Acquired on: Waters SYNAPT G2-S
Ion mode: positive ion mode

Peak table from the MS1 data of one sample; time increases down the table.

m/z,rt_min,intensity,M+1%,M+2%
285.326,20.86,4.3e2,-,-
391.038,20.86,4.1e2,-,-
909.228,20.88,5.4e2,-,-
607.027,20.88,4.4e2,-,-
1169.276,20.88,5.7e2,-,-
1023.240,20.89,7.8e2,-,-
93.000,20.89,4.2e2,-,-
713.034,20.89,4.6e2,-,-
762.174,20.90,4.5e2,-,-
985.224,20.90,3.7e2,-,-
910.223,20.91,4.6e2,-,-
252.029,20.91,4.0e2,-,-
910.202,20.91,7.2e2,-,-
554.030,20.91,3.6e2,-,-
1169.299,20.93,4.8e2,117,-
281.041,20.93,4.8e2,-,-
253.024,20.93,3.9e2,-,-
1131.253,20.93,8.4e2,-,-
607.033,20.93,7.2e2,-,-
337.084,20.93,4.1e2,-,-
1132.270,20.93,4.1e2,-,-
1173.277,20.93,3.7e2,-,-
487.482,21.00,4.4e2,-,-
1172.289,21.00,7.4e2,-,-
801.210,21.00,7.0e2,-,-
1192.036,21.00,5.0e2,-,-
517.966,21.00,4.4e2,-,-
538.132,21.00,3.8e2,-,-
984.229,21.01,6.3e2,-,-
762.185,21.02,8.1e2,-,-
1130.277,21.02,7.0e2,-,-
614.160,21.02,4.9e2,-,-
836.204,21.04,7.1e2,-,-
391.039,21.05,6.6e2,-,-
212.089,21.05,4.3e2,-,-
877.213,21.05,4.7e2,-,-
614.153,21.07,8.4e2,-,-
1169.287,21.07,8.6e2,-,-
487.481,21.07,4.7e2,-,-
464.968,21.07,4.0e2,-,-
487.486,21.08,5.9e2,-,-
362.355,21.09,3.8e2,-,-
355.052,21.09,3.6e2,-,-
161.040,21.10,7.7e2,-,-
1098.270,21.12,8.5e2,-,-
801.209,21.12,7.7e2,47,-
1025.256,21.12,6.9e2,-,-
1171.269,21.13,4.8e2,-,-
751.199,21.13,4.1e2,-,-
182.186,21.13,3.8e2,-,-
340.038,21.13,3.8e2,-,-
242.277,21.13,6.3e2,-,-
605.037,21.13,5.2e2,-,-
763.183,21.13,4.7e2,-,-
1196.030,21.13,4.1e2,-,-
161.042,21.14,7.1e2,-,-
1171.297,21.14,5.8e2,-,-
1132.259,21.14,4.5e2,-,-
1097.255,21.17,4.1e2,-,-
1057.229,21.17,5.6e2,100,-
800.213,21.21,8.0e2,-,-
1132.248,21.22,5.5e2,-,-
984.238,21.22,4.6e2,-,-
538.144,21.23,7.4e2,-,-
910.226,21.23,3.8e2,-,-
710.173,21.23,5.3e2,-,-
103.020,21.23,5.3e2,-,-
337.083,21.23,4.1e2,-,-
983.244,21.24,5.5e2,-,-
252.028,21.24,3.7e2,-,-
835.187,21.26,4.9e2,-,-
951.246,21.26,4.9e2,-,-
983.214,21.26,4.0e2,-,-
1058.250,21.26,3.9e2,-,-
614.146,21.27,4.4e2,-,-
552.035,21.29,3.8e2,-,-
658.037,21.29,4.1e2,-,-
340.034,21.29,4.0e2,-,-
762.188,21.30,7.3e2,-,-
442.041,21.30,5.4e2,-,-
877.221,21.30,7.0e2,-,-
237.015,21.30,3.9e2,-,-
450.026,21.33,4.5e2,-,-
1170.292,21.34,6.9e2,-,-
603.038,21.34,3.9e2,-,-
1196.027,21.34,5.7e2,-,-
715.030,21.34,5.6e2,-,-
1025.252,21.34,4.7e2,-,-
835.192,21.35,7.6e2,-,-
609.028,21.35,4.1e2,-,-
395.032,21.36,4.0e2,-,-
1194.031,21.36,4.9e2,-,-
762.190,21.36,4.3e2,-,-
1130.274,21.37,7.2e2,35,-
1097.255,21.37,5.5e2,-,-
1172.282,21.37,5.2e2,-,-
237.052,21.37,4.4e2,-,-
1171.275,21.40,8.5e2,-,-
515.521,21.40,7.8e2,-,-
442.160,21.40,5.2e2,-,-
614.158,21.42,7.2e2,-,-
801.215,21.42,6.2e2,-,-
1192.033,21.45,4.3e2,-,-
161.041,21.47,5.7e2,-,-
466.964,21.47,4.6e2,-,-
495.045,21.47,3.9e2,-,-
516.519,21.51,4.0e2,-,-
265.043,21.51,3.7e2,-,-
415.019,21.52,4.9e2,-,-
836.205,21.53,6.2e2,-,-
605.037,21.53,5.0e2,-,-
503.086,21.54,4.1e2,34,-
450.029,21.54,4.8e2,-,-
495.039,21.54,4.0e2,-,-
115.019,21.57,5.9e2,-,-
1130.271,21.58,8.0e2,-,-
1026.252,21.58,4.0e2,-,-
240.263,21.59,6.7e2,-,-
951.239,21.59,8.2e2,-,-
751.200,21.60,5.7e2,30,-
182.186,21.60,5.3e2,-,-
1025.241,21.61,3.8e2,-,-
503.030,21.61,6.1e2,-,-
1059.242,21.61,5.1e2,-,-
1194.036,21.61,4.2e2,-,-
487.490,21.61,4.2e2,-,-
550.605,21.62,7.8e2,-,-
836.195,21.62,6.1e2,-,-
1172.276,21.63,6.2e2,-,-
1024.240,21.64,4.6e2,-,-
103.020,21.64,4.9e2,-,-
910.205,21.69,4.8e2,-,-
253.025,21.70,4.4e2,-,-
1192.036,21.70,4.4e2,-,-
411.967,21.70,3.7e2,-,-
442.042,21.70,6.4e2,-,-
519.964,21.70,5.7e2,-,-
252.028,21.70,4.5e2,-,-
263.100,21.70,3.7e2,-,-
551.608,21.70,4.4e2,-,-
240.225,21.70,4.2e2,-,-
1095.283,21.71,7.8e2,-,-
801.209,21.71,7.3e2,73,-
237.051,21.71,6.8e2,-,-
1132.262,21.71,5.0e2,-,-
326.367,21.71,3.9e2,-,-
1190.035,21.71,3.9e2,-,-
1171.275,21.73,7.5e2,-,-
362.357,21.73,4.8e2,-,-
603.038,21.74,3.8e2,-,-
265.041,21.75,4.2e2,-,-
391.038,21.76,4.8e2,-,-
570.572,21.76,3.8e2,-,-
614.153,21.76,7.5e2,26,-
910.217,21.77,7.0e2,48,-
1198.029,21.77,3.7e2,-,-
800.217,21.78,6.1e2,-,-
984.216,21.78,5.2e2,-,-
952.239,21.78,3.9e2,-,-
442.043,21.79,5.5e2,-,-
951.248,21.81,4.1e2,-,-
909.203,21.81,3.8e2,-,-
1130.241,21.86,4.0e2,-,-
985.231,21.87,4.4e2,-,-
119.014,21.87,4.4e2,-,-
393.035,21.87,5.9e2,-,-
605.036,21.88,5.0e2,-,-
1172.286,21.88,7.9e2,67,-
1025.242,21.88,6.2e2,48,-
607.032,21.88,5.8e2,-,-
762.174,21.88,4.6e2,-,-
660.035,21.88,4.0e2,-,-
1196.026,21.92,4.0e2,-,-
1169.291,21.93,7.0e2,-,-
711.035,21.94,3.9e2,53,-
253.027,21.94,3.7e2,-,-
1057.234,21.95,7.8e2,-,-
495.042,21.95,5.1e2,-,-
751.192,21.96,4.6e2,-,-
909.225,21.98,6.5e2,-,-
464.965,21.98,5.3e2,-,-
627.963,22.01,3.7e2,-,-
733.960,22.02,3.8e2,-,-
1169.298,22.03,6.3e2,-,-
442.163,22.03,4.3e2,-,-
1023.269,22.04,4.9e2,-,-
263.097,22.04,4.6e2,-,-
877.229,22.05,6.1e2,-,-
326.367,22.05,3.8e2,-,-
910.205,22.05,5.8e2,-,-
952.235,22.05,4.4e2,-,-
1131.247,22.09,5.6e2,-,-
550.607,22.12,6.2e2,-,-
1171.298,22.12,4.1e2,-,-
554.032,22.13,4.5e2,-,-
1198.028,22.13,3.8e2,-,-
713.036,22.19,5.2e2,-,-
1100.266,22.19,4.4e2,-,-
951.222,22.19,4.3e2,-,-
1098.283,22.21,5.4e2,-,-
